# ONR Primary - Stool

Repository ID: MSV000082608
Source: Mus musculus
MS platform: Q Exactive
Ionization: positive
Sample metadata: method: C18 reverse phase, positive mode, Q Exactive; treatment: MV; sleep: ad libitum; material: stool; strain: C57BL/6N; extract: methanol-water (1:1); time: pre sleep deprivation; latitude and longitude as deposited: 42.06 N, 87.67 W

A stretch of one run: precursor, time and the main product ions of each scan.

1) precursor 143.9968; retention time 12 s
Product m/z	Rel. Int.
84.960	999
97.007	115
102.970	155
120.023	306
120.981	43
122.019	506

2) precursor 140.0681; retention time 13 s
Product m/z	Rel. Int.
56.965	77
74.097	713
80.945	160
82.014	242
98.955	62
100.024	931
114.089	71
116.966	690
117.966	31
118.035	284
140.068	999

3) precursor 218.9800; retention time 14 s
Product m/z	Rel. Int.
84.081	14
84.960	36
116.988	8
134.999	35
153.009	12
162.994	37
172.978	34
182.961	11
190.988	219
191.989	27
200.973	167
201.974	23
218.983	999

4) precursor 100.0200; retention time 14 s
Product m/z	Rel. Int.
58.998	838
59.999	52
77.008	658
78.009	33
82.014	999
83.014	49
95.019	116

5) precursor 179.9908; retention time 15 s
Product m/z	Rel. Int.
84.081	29
133.034	64
134.035	19
136.075	25
138.964	51
156.975	616
157.034	25
157.975	37
161.029	66
161.980	34
170.990	21
174.985	406
175.987	20
179.991	999

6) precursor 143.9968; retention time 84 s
Product m/z	Rel. Int.
78.997	34
84.960	999
97.008	112
98.096	31
102.970	150
120.024	295
120.981	48
122.019	496

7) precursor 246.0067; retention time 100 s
Product m/z	Rel. Int.
86.096	999
97.918	70
113.072	64
132.028	84
220.028	99
228.913	68
236.023	152
238.039	337
242.218	71

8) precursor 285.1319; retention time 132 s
Product m/z	Rel. Int.
55.054	52
70.065	148
84.081	133
108.946	66
111.055	91
123.044	119
157.061	88
186.091	100
285.129	999

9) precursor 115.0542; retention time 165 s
Product m/z	Rel. Int.
56.965	416
57.935	64
69.070	34
70.065	999
72.937	501
73.938	189
74.097	32
74.938	370
90.948	175
91.948	74
92.948	82
115.054	782

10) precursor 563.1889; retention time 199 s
Product m/z	Rel. Int.
68.071	30
70.065	37
84.081	44
86.096	65
162.023	39
218.055	41
245.076	33
264.075	133
291.084	373
295.093	999
296.097	130
329.121	39
389.349	42
563.184	124

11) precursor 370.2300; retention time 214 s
Product m/z	Rel. Int.
70.065	17
81.070	19
84.081	23
93.070	14
94.050	12
95.085	18
107.085	16
133.101	14
177.126	16
289.180	23
302.934	12
352.248	17
353.250	14
370.228	999

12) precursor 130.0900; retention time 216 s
Product m/z	Rel. Int.
71.930	35
84.044	46
84.081	999
87.004	58
88.953	42
91.054	40
97.008	55
103.054	33
107.951	40
125.961	43
130.086	335

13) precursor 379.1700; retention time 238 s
Product m/z	Rel. Int.
69.070	105
70.066	92
81.070	160
84.081	81
86.096	103
93.070	76
95.086	105
135.081	64
145.101	67
157.104	67
198.028	71
211.037	79
343.190	86
379.170	999

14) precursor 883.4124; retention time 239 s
Product m/z	Rel. Int.
72.081	81
137.060	291
169.098	73
201.054	175
250.145	97
256.060	246
291.064	101
298.106	72
315.134	217
323.092	999
324.094	70
422.163	198
439.186	118
528.716	67

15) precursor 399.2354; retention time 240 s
Product m/z	Rel. Int.
72.081	49
81.070	101
84.081	91
93.069	51
95.085	55
107.085	57
109.101	44
119.085	53
131.085	85
337.273	148
362.094	42
381.224	73
396.249	46
399.234	999

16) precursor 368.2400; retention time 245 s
Product m/z	Rel. Int.
81.070	387
84.081	565
91.054	373
95.086	573
107.086	387
109.101	350
137.060	620
261.184	502
306.207	585
307.190	459
324.216	591
349.198	595
350.232	999
351.233	377

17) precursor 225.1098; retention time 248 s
Product m/z	Rel. Int.
55.055	61
81.034	67
81.070	95
84.081	79
91.054	82
93.070	102
95.049	152
95.085	65
133.101	97
143.086	61
183.089	60
183.118	91
207.138	103
225.110	999

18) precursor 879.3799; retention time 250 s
Product m/z	Rel. Int.
72.081	33
145.028	292
177.055	999
291.065	44
323.090	214
324.091	48
332.098	38
439.187	75
519.004	39

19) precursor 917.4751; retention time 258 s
Product m/z	Rel. Int.
355.263	172
356.267	120
357.270	30
373.275	115
374.278	127
393.210	123
411.220	315
429.231	267
447.240	233
509.186	132
524.767	32
527.198	999
528.199	49
545.213	40

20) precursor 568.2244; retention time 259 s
Product m/z	Rel. Int.
70.066	35
159.117	38
270.067	36
393.210	194
411.221	602
412.221	50
429.231	595
430.234	46
447.242	532
448.240	41
509.188	38
527.199	999
528.200	163
545.210	171

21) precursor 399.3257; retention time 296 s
Product m/z	Rel. Int.
67.055	76
69.070	146
81.070	234
95.086	281
107.085	114
109.101	999
119.086	174
127.112	390
145.101	157
255.211	186
335.188	251
363.303	319
381.315	256
399.329	518

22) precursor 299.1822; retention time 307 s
Product m/z	Rel. Int.
69.070	55
81.070	141
93.070	63
95.086	104
109.101	128
125.923	60
133.100	70
135.117	61
189.164	134
201.162	71
281.228	74
299.181	999

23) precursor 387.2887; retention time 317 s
Product m/z	Rel. Int.
81.070	381
93.070	220
95.085	227
115.075	362
119.085	221
133.101	284
135.116	255
147.117	516
159.117	418
161.133	489
173.133	254
337.251	385
369.278	999
387.293	562

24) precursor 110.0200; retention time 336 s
Product m/z	Rel. Int.
67.055	106
72.937	35
77.999	132
87.004	999
88.004	56
90.948	30
96.009	95
97.010	34

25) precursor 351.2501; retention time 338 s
Product m/z	Rel. Int.
54.920	16
62.975	20
81.026	19
81.070	39
95.085	25
173.133	27
201.163	22
351.250	999

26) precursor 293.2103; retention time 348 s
Product m/z	Rel. Int.
55.055	223
67.055	588
69.070	267
81.070	847
93.070	246
95.049	341
95.085	807
107.085	274
109.101	420
121.101	287
123.117	224
151.112	763
275.200	354
293.209	999

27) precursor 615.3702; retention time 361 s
Product m/z	Rel. Int.
65.014	54
106.858	53
277.089	772
365.752	58
378.235	55
400.926	60
523.325	259
615.370	999

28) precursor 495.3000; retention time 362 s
Product m/z	Rel. Int.
97.102	63
100.035	72
104.107	119
184.073	154
274.296	65
280.767	60
357.099	69
411.250	119
495.295	999

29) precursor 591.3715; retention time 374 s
Product m/z	Rel. Int.
115.037	94
180.102	111
277.089	638
301.154	331
405.492	80
499.322	158
591.371	999

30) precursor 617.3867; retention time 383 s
Product m/z	Rel. Int.
115.036	56
132.098	36
135.054	35
140.068	201
277.089	760
336.946	44
525.337	241
617.387	999

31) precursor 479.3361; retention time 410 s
Product m/z	Rel. Int.
53.948	56
69.070	65
98.957	55
115.037	492
153.011	65
236.228	69
479.335	999

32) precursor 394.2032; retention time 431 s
Product m/z	Rel. Int.
85.958	31
123.044	74
123.116	31
351.162	125
353.176	447
369.172	65
371.188	999
372.192	66
394.202	54

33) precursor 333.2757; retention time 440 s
Product m/z	Rel. Int.
57.070	14
253.830	13
333.277	999

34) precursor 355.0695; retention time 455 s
Product m/z	Rel. Int.
61.011	57
73.047	468
75.026	186
79.021	210
91.057	999
93.037	109
95.016	311
95.085	80
117.073	236
131.089	113
268.979	118
285.008	497
334.385	56
355.068	429

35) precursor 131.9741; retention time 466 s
Product m/z	Rel. Int.
72.937	101
87.004	168
88.004	999
89.002	462
90.903	207
91.054	57
97.009	478
98.007	219
113.964	93
115.964	166
116.972	46
117.959	100
131.975	59

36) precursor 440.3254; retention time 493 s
Product m/z	Rel. Int.
50.955	37
63.935	35
115.127	41
158.033	187
160.052	45
251.208	51
298.004	46
440.326	999

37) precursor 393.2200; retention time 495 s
Product m/z	Rel. Int.
72.938	35
307.136	123
309.150	272
311.166	174
325.145	39
327.162	106
329.177	999
330.181	101
347.187	361
348.194	66
352.192	43

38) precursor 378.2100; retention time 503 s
Product m/z	Rel. Int.
90.948	37
195.137	37
257.083	49
331.133	53
333.151	152
335.166	612
337.182	999
338.186	45
355.192	786
356.193	51
378.212	53

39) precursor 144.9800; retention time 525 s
Product m/z	Rel. Int.
62.929	206
103.955	100
121.966	999
144.982	47

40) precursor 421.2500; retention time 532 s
Product m/z	Rel. Int.
208.081	34
214.159	36
333.153	36
335.167	248
337.182	327
339.198	289
353.179	43
354.819	36
355.193	159
357.208	999
358.211	69
375.220	287

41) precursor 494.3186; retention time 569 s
Product m/z	Rel. Int.
57.070	231
134.993	34
251.309	31
253.042	828
309.104	609
310.107	44
365.168	999
366.173	62
421.229	346

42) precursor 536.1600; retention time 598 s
Product m/z	Rel. Int.
73.047	122
91.057	215
149.045	164
167.055	422
223.064	55
225.043	59
239.095	85
281.050	108
283.030	44
299.061	999
300.062	130
344.975	130
359.028	70
415.035	73

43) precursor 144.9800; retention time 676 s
Product m/z	Rel. Int.
62.929	208
103.955	102
121.966	999
144.982	44

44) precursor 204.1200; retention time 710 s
Product m/z	Rel. Int.
72.937	79
112.967	92
113.964	999
122.071	41
131.974	403
154.990	78
163.098	30
187.098	31

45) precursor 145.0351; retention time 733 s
Product m/z	Rel. Int.
62.929	55
84.960	157
97.008	91
121.966	244
122.019	999
